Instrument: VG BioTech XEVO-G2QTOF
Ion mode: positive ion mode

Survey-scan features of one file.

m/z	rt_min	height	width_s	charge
79.055	3.11	1.2e2	7	-
90.043	3.11	9.7e1	5	-
119.046	3.12	4.6e1	5	-
147.048	3.13	2.6e2	3	-
147.042	3.15	1.9e2	3	-
145.028	3.38	1.1e3	4	-
89.037	3.38	6.0e2	2	-
163.039	3.39	2.9e3	4	1
135.043	3.39	9.5e2	4	1
117.033	3.39	8.8e2	3	-
107.051	3.39	8.7e1	4	-
77.042	3.39	6.7e1	4	-
89.040	3.41	4.2e2	5	-
146.032	3.41	1.3e2	4	-
240.159	3.48	2.8e3	4	-
140.107	3.48	1.2e3	4	-
96.081	3.48	2.5e2	4	-
112.076	3.49	3.9e2	4	-
86.095	3.55	1.0e3	1	-
235.180	3.56	1.6e3	3	-
86.097	3.56	1.0e3	4	-
723.259	3.63	6.1e1	2	-
803.208	3.63	5.0e2	4	-
852.281	3.63	2.3e2	2	-
932.243	3.64	3.3e3	4	1
639.134	3.64	1.3e2	2	-
179.049	3.64	1.9e2	2	-
682.160	3.64	1.1e2	1	-
700.199	3.64	6.4e1	1	-
806.198	3.64	5.9e1	2	-
640.099	3.64	2.6e1	2	-
935.262	3.65	2.3e2	2	-
639.119	3.65	1.6e2	2	-
857.218	3.65	9.6e1	1	-
806.223	3.65	9.0e1	2	-
936.244	3.65	6.1e1	1	-
541.162	3.65	5.5e1	1	-
803.190	3.65	3.7e2	2	-
935.203	3.65	4.1e1	1	-
854.318	3.65	2.3e1	1	-
